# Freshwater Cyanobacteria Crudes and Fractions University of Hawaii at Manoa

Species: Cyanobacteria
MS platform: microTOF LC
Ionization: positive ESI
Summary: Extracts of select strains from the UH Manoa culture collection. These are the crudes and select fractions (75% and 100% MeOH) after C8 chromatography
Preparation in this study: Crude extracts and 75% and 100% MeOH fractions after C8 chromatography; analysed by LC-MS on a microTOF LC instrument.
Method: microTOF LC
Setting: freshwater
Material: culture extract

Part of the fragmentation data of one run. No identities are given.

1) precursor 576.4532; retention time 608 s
strong (>30%): 576.4491
medium (5-30%): 574.5330 573.4413 574.4116 334.2502
weak (<5%): 324.0945 352.2401 463.2807 541.3723 348.2494 559.5281 184.0760 560.4483 305.1461 335.2517 432.3799 529.3663 555.4192 363.9101 233.0992 262.1367 346.2181 461.1565 462.9652 527.3882 535.3672 572.4946 294.1559 296.1710 460.8280 506.1598 573.7308 574.0056

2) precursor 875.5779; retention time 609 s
strong (>30%): 875.5757 872.6110 323.1116
medium (5-30%): 873.6091 259.0939 277.1069 815.5695 871.5693 305.0933 593.2649 287.0965 594.2772 703.4351 362.1620 324.1138 534.2456 595.2682 533.2537 812.5941 643.4100 288.1456 813.5883 701.4721 249.1023 704.4420 241.0756 278.0911 581.2313 755.5219 699.4467 816.5729 502.2989 535.2280 591.3150
weak (<5%): 283.2600 213.0862

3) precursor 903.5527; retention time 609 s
strong (>30%): 605.2328 625.2572 545.2121 624.2687 901.5557 608.2480 587.2159 606.2391 607.2460 626.2630 865.5174 623.2529 537.2354 565.2359 546.2007
medium (5-30%): 573.2130 589.2405 627.2843 548.2548 609.2546 591.2471 594.2543 547.2219 567.2463 621.2632 504.2461 593.2588 885.5428 460.2549 538.2415 533.2480 503.2381 575.2264 592.2455 532.2228 564.2587

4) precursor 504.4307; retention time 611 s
strong (>30%): 504.4318
medium (5-30%): 455.2889 502.3619 501.3594 501.8236 279.2723 252.1197 279.1765 459.3376 500.4965
weak (<5%): 400.2594 390.8019 460.4449 457.2497 261.0335 290.2549 331.2950 471.0792 500.8958 319.2583 352.1981

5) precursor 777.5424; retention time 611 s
strong (>30%): 777.5395
medium (5-30%): 497.3016 775.5315 775.1700 521.3126 523.3112 522.2949 283.9363 495.2776
weak (<5%): 762.7575 424.2795 773.5750 443.3390 467.1443 500.8103 669.0340 277.2095 551.2603 567.3054 407.4974 603.3431 246.1232 262.1274 482.2355 764.4662 249.0804 253.1329 710.8896 241.1086 664.4088 607.3582 646.3763 758.5907 263.2422 611.4812 612.4747

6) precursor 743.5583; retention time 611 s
strong (>30%): 627.5143 624.4664 628.5171 625.4650 623.4709
medium (5-30%): 741.5624 743.5642 740.5303 586.4780 236.1260 232.1075 626.4736 622.4665 417.2448 319.1330 671.5260 559.4645 629.5179 740.8510 390.3717 739.5289 545.4439 569.4938 588.4979 368.1665 491.4310 282.1881 262.1514 313.2614 531.4510 349.2493 543.4954 283.1065 295.1955 494.4397 538.3065

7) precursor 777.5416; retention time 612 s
strong (>30%): 777.5406
medium (5-30%): 497.3005 521.2997 498.3021 495.2803
weak (<5%): 775.5378 313.2776 243.0824 775.8770 522.3047 524.3278 338.2674 259.1521 290.1427 765.8945 475.3052 774.8242 497.1081 664.4088 222.1076 521.5634 504.3401 774.5563 516.2776 772.5421 775.1924 278.1974 337.2638 597.5426 729.3813 760.5693 268.0985 340.2894 463.2670 499.3007 345.3409

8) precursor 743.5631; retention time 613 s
strong (>30%): 627.5151
medium (5-30%): 624.4665 628.5197 625.4621 743.5524 741.5477 740.5380 278.1924 295.2146 556.4412 587.5023 741.9459 240.1593 507.9541 623.4675 323.2458 492.3158 237.1459 622.4784 233.1186 294.1668 365.2246 262.1883 296.1930 684.5894 693.5417 223.1253 739.6663 335.1584 404.0561 629.5099 669.5617 159.1161 236.1358 443.3040 512.4032

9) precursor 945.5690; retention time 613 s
strong (>30%): 667.2640 649.2565
medium (5-30%): 668.2723 650.2646 634.4069 608.2756 441.8557 515.2208 607.2325 651.2670 435.1813 669.2710 617.2398 749.3837 941.6400 942.6335 566.2177 609.2733 305.1795 520.2830 619.1978 559.2266 943.5830 547.2160 570.1482 583.2421 619.3137 799.4376 820.8654 843.5426 848.7122 240.1198 777.5392 572.2811 575.2495 618.2268

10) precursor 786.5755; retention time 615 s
strong (>30%): 786.5717 279.0824 784.5728
medium (5-30%): 677.4191 617.4003 674.4409 729.5127 297.0907 730.5267 235.0861 291.1787 217.0728 613.4649 744.3317 505.2654 675.4554 562.3325 668.5117 207.0995 375.2564 552.3587 653.5759 174.8790 261.0801 561.3761 784.2444 251.0856 614.5121 615.5027 616.5302 773.3928 565.2884 195.0012 488.2710 511.2495 678.2163

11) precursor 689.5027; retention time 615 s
strong (>30%): 689.5007 686.5579
medium (5-30%): 687.3317 687.7119 687.5320 243.1321 281.2359 449.2427 577.3739 399.3363 468.2534 447.3801 329.2561 422.2468 498.3027 521.2952 568.4751 655.5329 686.1414 366.3585 382.2672 466.2491 574.4868 603.5311 620.4199 684.6100 581.4982 583.4520 622.5016 669.5287 685.4191 685.6001 189.0826 268.1257 309.1904 467.2407

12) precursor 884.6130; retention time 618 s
strong (>30%): 884.6132 607.2419 609.2589
medium (5-30%): 608.2469 547.2292 549.2437 591.2529 881.6674 606.2448 610.2710 374.1565 712.4644 548.2217 531.2372 880.6551 611.2792 882.6669 824.5986 533.2115 300.1646 592.2455 575.2455 713.4726 777.5262 857.5369 502.4400 543.4506 550.2394 551.2779 535.2181 772.4960 724.6718 748.0233 501.3015 473.3648 773.4915
